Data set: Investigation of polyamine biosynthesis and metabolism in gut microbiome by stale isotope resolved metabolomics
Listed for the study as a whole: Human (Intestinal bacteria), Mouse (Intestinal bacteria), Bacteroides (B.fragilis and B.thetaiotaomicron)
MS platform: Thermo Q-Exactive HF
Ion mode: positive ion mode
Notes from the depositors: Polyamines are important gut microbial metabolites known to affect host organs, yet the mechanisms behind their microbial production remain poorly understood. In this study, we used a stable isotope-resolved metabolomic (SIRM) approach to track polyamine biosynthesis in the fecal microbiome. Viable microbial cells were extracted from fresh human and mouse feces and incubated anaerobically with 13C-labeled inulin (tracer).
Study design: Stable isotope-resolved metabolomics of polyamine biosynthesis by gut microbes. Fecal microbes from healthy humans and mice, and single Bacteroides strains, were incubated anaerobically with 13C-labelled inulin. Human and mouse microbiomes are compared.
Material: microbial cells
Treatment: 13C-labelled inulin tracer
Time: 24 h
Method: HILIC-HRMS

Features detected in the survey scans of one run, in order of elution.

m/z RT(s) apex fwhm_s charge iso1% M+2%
116.0674 436 4.0e5 1 - - -
284.0985 438 2.3e6 12 1 12 5
180.0687 438 3.2e5 12 - - -
182.0900 438 2.0e5 5 - - -
73.0654 438 2.1e6 3 1 5 -
87.0445 438 2.4e5 2 - - -
133.0858 439 1.4e6 2 1 8 -
99.0808 439 2.3e5 3 - - -
136.0214 439 2.2e6 44 1 9 6
130.0498 439 2.2e6 3 1 7 -
152.0565 439 1.7e6 12 1 6 -
167.0563 439 1.2e6 9 - - -
143.0814 439 1.2e6 15 1 8 -
139.1116 439 1.1e6 9 1 9 -
230.1132 439 1.0e6 18 1 14 -
168.0488 439 9.6e5 10 1 9 -
247.1285 439 9.4e5 14 - - -
134.0811 439 9.2e5 7 1 8 14
194.0445 439 8.5e5 11 - - -
203.0912 439 7.3e5 29 - - -
371.1006 439 6.1e5 11 1 28 20
150.0670 439 5.6e5 26 - - -
190.1074 439 5.0e5 16 - - -
145.1222 439 4.7e5 3 - - -
153.0770 439 3.2e5 6 - - -
160.1259 439 3.1e5 4 - - -
160.1401 439 3.0e5 5 - - -
278.1529 439 2.8e5 12 - - -
160.1265 439 2.7e5 7 - - -
137.0594 439 2.5e5 2 - - -
172.1523 439 2.5e5 2 - - -
150.0581 439 2.2e5 3 - - -
159.1127 439 2.2e5 9 - - -
151.9744 439 2.1e5 7 - - -
181.0719 439 2.1e5 19 - - -
306.1589 440 4.3e5 14 1 26 -
289.1152 440 3.1e5 10 - - -
292.2158 440 2.7e5 16 - - -
163.1155 440 2.2e5 17 - - -
238.1281 440 2.1e5 19 - - -
199.1313 440 2.0e5 11 2 34 -
291.2125 440 3.3e5 16 - - -
136.0756 441 2.3e6 3 - - -
143.0702 441 1.1e6 25 - - -
289.2060 441 7.2e5 17 - - -
322.1868 441 6.0e5 15 - - -
290.2093 441 4.7e5 16 - - -
566.2105 441 2.3e5 11 1 29 -
282.1192 441 2.0e5 14 - - -
70.0658 442 8.8e5 1 - - -
148.0966 443 1.3e6 14 1 6 -
149.0636 443 6.1e5 22 - - -
130.0498 443 1.9e6 3 - - -
130.0498 444 1.2e6 2 - - -
102.0917 445 5.5e5 8 - - -
102.1245 445 2.1e5 3 - - -
148.0425 446 4.3e5 6 - - -
160.1261 447 3.4e5 14 - - -
344.1811 447 2.3e5 14 - - -
185.0806 447 2.2e5 22 - - -
204.0980 447 2.1e5 17 - - -
342.1389 448 1.3e6 8 1 17 5
423.1466 448 8.5e5 26 - - -
375.2339 448 5.0e5 19 1 18 -
548.2179 448 3.2e5 14 - - -
244.0924 448 2.5e5 17 - - -
130.0498 450 1.6e6 5 - - -
168.1598 450 4.1e5 19 - - -
152.0737 450 3.2e5 33 - - -
74.0971 450 2.5e6 17 - - -
118.0863 450 2.0e6 16 - - -
104.0709 450 1.7e6 3 - - -
176.0552 450 2.5e5 22 1 20 -
147.0762 450 2.0e5 20 - - -
247.0574 452 4.1e5 13 - - -
374.2392 452 3.8e5 30 - - -
275.1346 452 2.1e5 7 - - -
194.0483 452 2.0e5 21 - - -
80.0500 453 2.1e6 2 - - -
130.0498 453 1.5e6 3 - - -
162.0759 453 3.2e5 17 - - -
192.0864 453 2.0e5 21 - - -
124.0393 453 8.2e5 11 1 9 -
148.0425 453 7.1e5 11 - - -
175.0712 453 3.5e5 27 - - -
176.0916 453 2.5e5 17 - - -
104.0709 453 2.2e6 4 - - -
177.1143 453 2.1e6 19 - - -
256.0812 453 1.4e6 12 1 18 8
147.0221 453 1.4e6 13 1 5 4
261.0980 453 8.9e5 11 - - -
134.0447 453 7.4e5 28 1 9 -
179.1210 453 6.8e5 19 - - -
178.0619 453 5.6e5 27 1 19 -
199.0824 453 3.6e5 5 - - -
180.1243 453 3.2e5 22 - - -
84.0449 453 3.1e5 5 - - -
135.1015 453 2.7e5 12 - - -
181.1277 453 2.4e5 15 - - -
178.1176 455 3.5e5 15 - - -
104.0709 458 1.4e6 3 - - -
104.0709 461 1.6e6 2 - - -
274.1870 462 1.1e6 12 1 13 8
386.2393 462 7.6e5 8 1 20 -
239.1386 462 3.9e5 14 1 14 -
247.1842 462 2.9e5 10 - - -
388.2550 462 2.3e5 8 - - -
303.2024 462 2.1e5 8 - - -
171.1127 462 1.3e6 69 - - -
186.1851 462 9.6e5 14 1 11 -
234.1082 462 6.5e5 21 - - -
150.1124 462 2.9e5 10 - - -
231.1448 462 2.7e5 12 - - -
133.0859 463 1.7e6 3 1 7 -
70.0659 463 2.9e5 3 - - -
74.0971 466 2.8e6 2 - - -
136.0215 466 1.9e6 10 - - -
133.0859 466 1.4e6 3 - - -
101.0601 466 1.0e6 3 - - -
88.1126 466 9.3e5 2 - - -
60.0452 466 9.1e5 2 - - -
139.1116 466 8.4e5 34 - - -
137.0548 466 7.4e5 13 - - -
163.0534 466 4.1e5 54 - - -
86.0606 466 2.5e5 2 - - -
103.1250 466 2.5e5 2 - - -
113.1075 466 2.4e5 10 - - -
333.1686 466 2.4e5 9 - - -
112.0759 466 2.3e5 7 - - -
115.0756 466 2.2e5 4 - - -
118.1228 466 2.1e5 19 - - -
203.1389 467 1.4e6 9 1 16 -
205.1456 467 9.1e5 14 - - -
206.1490 467 4.7e5 15 - - -
246.1082 467 3.2e5 24 - - -
316.1870 467 3.1e5 13 - - -
261.1191 468 2.7e5 25 - - -
80.0501 471 2.3e6 6 - - -
80.0501 473 2.1e6 2 - - -
134.0447 476 4.1e5 22 - - -
229.1180 476 3.4e5 15 1 16 -
234.0768 476 2.7e5 24 - - -
278.1530 479 5.7e5 14 - - -
471.2923 479 3.7e5 17 - - -
409.2189 479 2.2e5 16 - - -
306.1591 479 6.5e5 14 - - -
247.1286 479 1.2e6 17 - - -
181.0606 479 3.3e5 12 - - -
133.0608 479 2.1e5 15 1 16 -
102.0553 480 6.2e5 6 - - -
168.0766 481 1.9e6 21 - - -
139.1116 481 7.4e5 3 - - -
257.9920 483 7.4e5 19 - - -
362.2228 484 3.8e5 12 - - -
80.0501 485 2.7e6 11 - - -
104.0709 485 1.4e6 16 - - -
90.0918 485 5.3e5 9 - - -
134.0811 485 4.4e5 20 - - -
244.0926 485 2.1e5 19 - - -
241.1292 485 8.0e5 15 1 14 -
230.0956 485 2.6e5 15 - - -
361.2189 485 2.6e6 12 - - -
80.0501 487 1.9e6 5 - - -
136.0215 487 1.7e6 19 - - -
139.1116 487 7.6e5 19 - - -
280.1403 487 3.3e5 15 - - -
195.1233 487 2.0e5 13 - - -
205.0681 487 2.0e5 12 - - -
374.2394 488 4.1e5 19 - - -
389.2390 489 4.5e5 19 - - -
432.2561 489 4.1e5 15 1 19 -
402.2455 489 2.6e5 18 1 27 -
282.1470 489 2.3e5 17 - - -
260.1602 489 2.0e5 16 - - -
80.0501 490 2.7e6 2 - - -
102.0553 490 2.6e6 3 - - -
156.0767 490 2.4e6 5 - - -
133.0859 490 1.2e6 8 - - -
102.1246 490 3.3e5 2 - - -
279.1374 491 4.0e5 16 - - -
277.1303 491 3.4e5 17 - - -
333.2128 491 3.2e5 36 - - -
281.1436 491 3.1e5 16 - - -
231.6224 491 2.9e5 14 2 20 -
333.0788 491 2.6e5 22 - - -
249.0537 491 2.4e5 16 - - -
278.1336 491 2.1e5 15 - - -
462.2375 494 7.8e5 18 1 21 -
315.2024 494 5.6e5 14 - - -
303.2024 494 2.7e5 21 - - -
80.0501 494 2.8e6 5 - - -
104.0709 494 1.5e6 6 - - -
146.0811 494 3.4e5 20 - - -
136.0617 494 2.6e5 29 - - -
205.1181 494 2.1e5 23 - - -
123.0756 494 2.0e5 6 - - -
332.0750 498 2.1e6 23 - - -
121.0689 498 1.3e6 5 - - -
323.0635 498 5.1e5 17 1 16 -
250.1944 498 3.2e5 17 - - -
220.1290 498 1.3e6 15 1 9 -
247.1842 498 6.9e5 16 - - -
130.1590 498 3.2e5 17 1 13 -
277.1972 498 2.0e5 12 - - -
121.0691 499 1.0e6 2 - - -
278.2006 499 2.7e5 12 - - -
280.2071 499 2.1e5 12 - - -
116.0708 500 1.1e6 11 - - -
120.0617 500 2.0e5 9 - - -
90.0554 500 8.6e5 4 - - -
80.0501 501 2.2e6 6 - - -
290.1343 503 5.1e5 21 1 14 -
360.2236 503 3.7e5 17 - - -
92.0621 506 2.4e5 3 - - -
233.1129 507 3.1e5 19 1 15 -
204.0866 507 2.3e5 18 - - -
291.2163 507 2.2e5 25 - - -
80.0501 507 2.8e6 3 - - -
74.0971 507 2.2e6 10 - - -
104.0709 507 1.2e6 12 - - -
233.1064 507 4.1e5 13 - - -
157.0737 507 2.6e5 5 - - -
321.1400 507 2.5e5 20 - - -
80.0501 510 1.8e6 2 - - -
264.1284 512 8.5e5 17 - - -
265.1317 513 1.9e6 18 - - -
310.1757 513 2.0e5 11 - - -
110.0715 514 2.2e6 14 1 6 -
133.0858 514 1.7e6 2 - - -
116.0707 514 1.3e6 9 - - -
108.0558 514 1.3e6 5 1 6 -
101.0601 514 1.1e6 11 - - -
60.0452 514 1.1e6 3 - - -
79.0218 514 5.2e5 2 - - -
146.1650 514 4.4e5 39 1 15 -
156.0833 514 3.9e5 19 - - -
152.0737 514 2.9e5 9 - - -
178.0585 514 2.5e5 9 - - -
121.0860 514 2.2e5 7 - - -
73.0655 514 2.4e6 3 1 5 -
111.0555 514 2.3e6 14 1 4 3
139.1116 514 7.4e5 19 - - -
156.0698 514 3.7e5 7 - - -
372.1003 514 2.5e5 2 - - -
83.0609 514 2.1e5 7 - - -
174.0872 514 2.1e6 11 1 9 -
130.0498 514 1.8e6 10 - - -
148.1717 514 3.6e5 31 - - -
245.1129 514 2.4e5 10 - - -
124.0870 514 2.1e5 26 - - -
258.1098 515 1.8e6 16 1 10 -
262.1217 515 8.0e5 19 - - -
439.2294 515 7.9e5 13 - - -
580.2441 515 3.2e5 16 - - -
472.1823 515 2.3e5 22 - - -
80.0501 516 2.1e6 4 - - -
74.0971 516 1.8e6 2 - - -
74.0971 517 1.5e6 1 - - -
283.0413 517 3.4e5 22 - - -
468.1678 517 6.5e5 20 1 37 -
466.1607 517 4.1e5 16 1 35 -
470.1746 518 8.0e5 22 1 34 -
118.0865 518 2.1e6 2 - - -
91.0590 518 1.1e6 2 - - -
152.0737 518 2.5e5 5 - - -
130.0500 519 1.3e6 2 - - -
80.0501 520 1.9e6 2 - - -
130.0499 521 2.4e6 3 - - -
132.0655 521 1.2e6 14 1 7 -
317.1928 521 5.8e5 14 1 14 -
304.9749 521 6.0e5 22 - - -
361.1712 521 4.0e5 23 - - -
103.1250 521 2.1e5 5 - - -
120.0656 521 2.3e6 2 - - -
108.0559 521 1.1e6 9 - - -
116.0707 521 9.8e5 15 - - -
157.0737 521 7.0e5 17 1 8 11
152.0737 521 4.2e5 4 - - -
130.0498 523 1.4e6 2 - - -
147.0763 524 3.9e5 5 - - -
80.0501 525 2.5e6 5 - - -
129.0658 525 2.4e6 3 - - -
136.0215 525 2.2e6 38 - - -
120.0656 525 1.7e6 3 - - -
110.0715 525 1.7e6 6 - - -
133.0858 525 1.5e6 2 - - -
101.0601 525 8.8e5 11 - - -
146.0269 525 7.7e5 15 - - -
132.0767 525 6.9e5 13 - - -
156.0703 525 4.0e5 5 - - -
156.0711 525 3.0e5 4 - - -
372.1006 525 2.5e5 4 - - -
103.1250 525 2.2e5 3 - - -
120.0656 527 9.7e5 1 - - -
152.0737 528 5.1e5 5 - - -
103.1250 528 3.2e5 3 - - -
91.0524 528 2.6e5 10 - - -
83.0609 528 2.5e5 5 - - -
75.0640 528 2.0e5 2 - - -
289.1866 528 5.9e5 15 - - -
152.0736 530 3.8e5 2 - - -
148.0426 530 3.0e5 17 - - -
174.0508 530 2.2e5 15 - - -
129.0658 530 2.7e6 6 - - -
120.0656 530 1.6e6 5 - - -
156.0711 530 2.1e5 3 - - -
230.0955 530 2.3e5 10 - - -
80.0500 532 1.7e6 2 - - -
74.0971 536 2.9e6 6 - - -
80.0500 536 2.8e6 3 - - -
120.0656 536 2.2e6 4 - - -
101.0601 536 1.3e6 10 - - -
152.0736 536 5.0e5 5 - - -
90.0584 536 2.9e5 4 - - -
101.0600 537 1.8e6 2 - - -
60.0452 537 1.0e6 5 - - -
191.0775 537 4.0e5 14 - - -
134.0809 537 2.5e5 15 - - -
90.0586 537 2.4e5 2 - - -
217.1292 537 2.3e6 15 1 16 -
219.1359 537 1.8e6 12 1 9 7
136.0214 537 1.6e6 10 - - -
152.0736 537 6.2e5 3 - - -
146.0269 537 6.0e5 9 - - -
131.0450 537 3.9e5 14 - - -
118.1227 537 2.2e5 3 - - -
372.1005 537 2.2e5 4 - - -
151.0896 537 2.1e5 2 - - -
319.2838 537 2.0e5 6 - - -
440.2093 538 2.8e6 14 - - -
439.2056 538 2.8e6 14 - - -
441.2123 538 2.3e6 14 - - -
442.2158 538 1.9e6 14 - - -
443.2191 538 1.8e6 14 - - -
445.2259 538 1.1e6 15 - - -
483.2553 538 2.4e5 2 - - -
347.2031 538 2.1e5 8 - - -
129.0658 540 2.5e6 5 - - -
150.0862 540 2.1e5 5 - - -
444.2225 540 1.3e6 14 - - -
131.0531 540 1.1e6 5 - - -
446.2292 540 8.6e5 13 - - -
152.0736 540 7.5e5 4 - - -
447.2327 540 5.5e5 14 - - -
229.1292 540 2.6e5 18 - - -
221.1039 540 2.0e5 4 - - -
193.1370 540 2.0e5 14 - - -
84.0449 541 1.1e6 5 - - -
101.0600 541 1.1e6 4 - - -
440.1980 541 3.5e5 3 - - -
84.0449 543 1.9e6 4 - - -
149.0829 543 1.5e6 4 - - -
150.0863 543 4.2e5 5 - - -
147.0700 543 4.1e5 3 - - -
153.1384 543 2.8e5 7 - - -
171.1378 543 2.1e5 2 - - -
196.1466 543 2.1e5 10 - - -
131.0815 543 2.0e5 3 - - -
402.2175 543 2.1e5 8 - - -
372.1008 543 2.1e5 3 - - -
80.0501 546 2.9e6 6 - - -
84.0449 546 2.2e6 1 - - -
99.0808 546 3.6e5 2 - - -
118.1226 546 2.5e5 7 - - -
148.0538 546 2.2e5 2 - - -
148.0658 546 2.2e5 7 - - -
131.0532 546 2.6e6 4 - - -
139.1116 546 9.3e5 6 - - -
147.0701 546 5.7e5 4 - - -
147.0817 546 4.3e5 9 - - -
151.0704 546 4.1e5 7 - - -
199.1803 546 3.4e5 7 - - -
130.0447 546 3.0e5 6 - - -
206.0480 546 2.3e5 10 - - -
122.0723 546 2.3e5 6 - - -
147.0301 546 2.0e5 3 - - -
674.1490 547 6.4e5 13 - - -
448.2362 547 2.3e5 6 - - -
336.3102 547 2.3e5 4 - - -
128.0723 547 2.3e5 4 - - -
130.0546 547 2.2e5 6 - - -
449.2386 547 2.0e5 2 - - -
673.1459 547 2.4e5 6 - - -
666.1213 547 2.2e5 8 - - -
74.0607 548 2.8e6 2 - - -
101.0601 548 2.6e6 2 - - -
152.0737 548 1.0e6 1 - - -
128.0723 549 2.8e5 2 - - -
136.0617 550 2.7e6 9 1 9 -
171.1490 550 2.4e6 7 - - -
136.0214 550 2.4e6 45 - - -
120.0656 550 2.3e6 7 - - -
348.0699 550 2.2e6 16 1 16 -
123.0554 550 2.1e6 4 1 7 -
100.0761 550 1.9e6 4 - - -
175.1076 550 1.8e6 16 1 20 -
132.0565 550 1.6e6 3 - - -
226.0199 550 1.6e6 17 - - -
232.1927 550 1.5e6 9 1 22 -
332.5613 550 1.5e6 7 2 28 -
